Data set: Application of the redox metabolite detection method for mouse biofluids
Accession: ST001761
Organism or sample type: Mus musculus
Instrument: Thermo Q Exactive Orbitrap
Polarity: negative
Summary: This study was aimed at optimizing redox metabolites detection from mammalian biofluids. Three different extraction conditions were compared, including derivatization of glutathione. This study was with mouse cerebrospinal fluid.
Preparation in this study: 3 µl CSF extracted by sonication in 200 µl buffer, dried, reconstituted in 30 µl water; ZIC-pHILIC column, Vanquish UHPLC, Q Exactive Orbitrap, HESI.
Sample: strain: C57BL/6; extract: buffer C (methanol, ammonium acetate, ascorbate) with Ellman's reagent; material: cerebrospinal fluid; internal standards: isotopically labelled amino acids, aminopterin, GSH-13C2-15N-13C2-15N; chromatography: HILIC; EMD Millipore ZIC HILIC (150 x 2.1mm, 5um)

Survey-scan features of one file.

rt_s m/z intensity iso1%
1145 434.843 5.4e4 14
1145 355.879 3.9e4 -
1146 291.895 7.5e4 -
1146 408.857 4.0e4 -
1148 344.877 6.9e4 -
1148 500.815 3.7e4 -
1148 311.891 6.2e4 -
1148 372.894 5.5e4 -
1148 303.903 4.7e4 -
1148 409.867 3.7e4 -
1148 503.824 3.4e4 -
1149 397.860 5.6e4 -
1149 364.874 8.4e4 -
1149 556.807 4.9e4 -
1149 336.889 4.4e4 -
1149 412.886 3.8e4 -
1149 662.772 3.4e4 -
1151 417.855 7.4e4 -
1151 576.804 3.4e4 -
1151 450.841 6.3e4 -
1151 523.820 4.6e4 -
1151 768.739 3.7e4 -
1152 439.863 3.9e4 -
1152 478.858 4.9e4 -
1152 386.881 4.3e4 -
1152 515.831 3.7e4 -
1154 356.885 4.3e4 -
1154 629.786 3.8e4 -
1155 788.738 4.0e4 -
1155 735.753 3.2e4 -
1157 931.195 4.6e4 -
1157 894.702 4.3e4 -
1157 878.713 3.8e4 -
1157 220.147 3.2e4 -
1158 944.361 3.1e4 -
1160 931.027 5.0e4 -
1160 684.781 3.2e4 -
1160 916.704 3.2e4 -
1161 686.280 7.2e4 -
1161 134.047 3.9e4 -
1163 825.732 9.2e4 -
1163 772.249 8.1e4 -
1163 873.717 6.1e4 -
1163 754.422 5.1e4 -
1163 898.210 4.8e4 -
1163 82.975 3.2e4 -
1163 979.681 3.2e4 -
1164 873.383 1.4e5 -
1164 683.443 8.8e4 -
1164 864.723 7.3e4 -
1164 767.752 4.3e4 -
1166 121.030 2.5e5 11
1166 844.727 2.4e5 -
1166 772.750 5.4e4 -
1166 389.878 3.7e4 -
1166 111.020 3.3e4 -
1166 984.178 3.3e4 -
1167 908.706 1.6e5 -
1167 758.758 8.4e4 -
1167 970.688 7.8e4 -
1167 931.697 6.6e4 -
1167 845.229 6.1e4 -
1167 666.783 4.8e4 -
1167 951.194 4.2e4 72
1167 82.975 4.0e4 -
1169 718.764 5.7e5 11
1169 685.779 3.6e5 -
1169 314.900 8.1e4 -
1169 526.828 6.9e4 -
1169 633.297 6.2e4 62
1169 158.989 4.0e4 -
1170 966.017 8.4e4 -
1170 739.262 6.9e4 -
1170 228.943 5.0e4 -
1170 789.742 4.9e4 -
1170 100.989 4.1e4 -
1172 950.692 1.4e5 -
1172 99.009 8.1e4 -
1172 825.063 7.2e4 -
1172 219.969 6.5e4 -
1172 134.973 5.8e4 -
1172 396.961 5.0e4 -
1172 826.734 4.2e4 -
1172 909.037 4.0e4 -
1172 560.818 3.3e4 -
1174 877.713 2.3e5 -
1174 200.957 8.9e4 -
1174 878.214 7.4e4 -
1174 456.940 6.5e4 -
1174 416.947 6.4e4 15
1174 257.981 5.6e4 -
1174 874.051 4.4e4 -
1174 399.884 3.4e4 -
1175 96.988 4.2e5 -
1175 80.012 1.8e5 -
1175 453.850 1.2e5 -
1175 246.942 1.2e5 -
1175 124.972 7.1e4 -
1175 102.990 6.8e4 -
1175 979.347 6.0e4 -
1175 235.963 4.8e4 -
1175 162.967 4.3e4 -
1175 944.361 4.2e4 -
1175 162.953 3.8e4 -
1175 227.966 3.7e4 -
1175 790.077 3.7e4 -
1175 240.950 3.3e4 -
1176 270.942 3.9e4 -
1177 983.677 1.1e5 -
1177 266.929 8.2e4 -
1177 547.828 5.0e4 -
1177 909.372 4.1e4 -
1178 401.871 2.1e5 40
1178 229.935 2.1e5 -
1178 277.925 1.0e5 -
1178 613.802 9.3e4 -
1178 232.925 6.9e4 -
1178 313.918 4.7e4 -
1178 860.720 4.4e4 -
1178 186.972 3.6e4 -
1180 171.960 1.1e5 -
1180 207.953 9.7e4 -
1180 187.955 8.7e4 -
1180 190.944 8.4e4 -
1180 441.864 7.8e4 -
1180 190.955 6.8e4 -
1180 293.920 6.8e4 -
1180 204.971 6.4e4 -
1180 142.983 5.8e4 -
1180 359.892 5.5e4 -
1180 343.897 5.1e4 -
1180 145.984 4.6e4 -
1180 188.948 4.3e4 -
1180 246.954 3.5e4 -
1181 696.774 5.2e4 -
1181 144.975 5.2e5 -
1181 665.780 3.7e5 -
1181 789.408 1.4e5 -
1181 579.812 1.3e5 -
1181 348.388 1.3e5 61
1181 253.927 8.3e4 -
1181 100.002 7.6e4 -
1181 306.922 7.0e4 -
1181 613.301 6.5e4 -
1181 666.282 6.4e4 -
1181 100.989 5.5e4 -
1181 185.972 4.7e4 -
1181 82.975 4.6e4 -
1181 167.961 3.3e4 -
1181 508.836 3.2e4 -
1183 546.824 5.8e5 -
1183 632.795 3.7e5 -
1183 738.760 3.4e5 13
1183 559.816 3.2e5 -
1183 895.373 1.4e5 -
1183 230.936 1.4e5 -
1183 401.370 1.3e5 -
1183 368.384 9.8e4 73
1183 101.989 8.2e4 -
1183 719.266 7.0e4 -
1183 141.981 6.5e4 -
1183 164.964 6.5e4 -
1183 256.927 5.1e4 -
1183 480.853 5.1e4 -
1183 686.781 4.5e4 -
1183 931.361 4.5e4 -
1183 683.777 4.2e4 -
1183 838.730 4.2e4 -
1183 792.746 3.8e4 -
1183 314.919 3.7e4 -
1183 732.430 3.4e4 -
1183 226.018 3.1e4 -
1184 930.693 4.8e5 -
1184 897.708 2.3e5 17
1184 272.922 1.8e5 -
1184 860.052 1.5e5 -
1184 652.791 1.2e5 18
1184 99.009 1.0e5 -
1184 123.971 9.5e4 -
1184 208.954 7.9e4 -
1184 484.851 6.6e4 -
1184 442.865 5.5e4 -
1184 237.932 4.8e4 -
1184 560.317 4.8e4 -
1184 389.878 3.5e4 -
1185 507.836 5.6e4 -
1186 732.095 1.3e5 -
1186 754.087 1.2e5 -
1186 336.901 8.8e4 -
1186 825.231 6.8e4 -
1186 803.073 5.0e4 86
1186 614.803 4.0e4 -
1186 790.077 3.5e4 -
1187 791.744 3.0e5 -
1187 115.076 2.7e5 -
1187 860.386 5.8e4 -
1187 895.707 5.1e4 -
1187 88.040 3.2e4 -
1189 838.062 1.8e5 -
1189 410.960 1.3e5 -
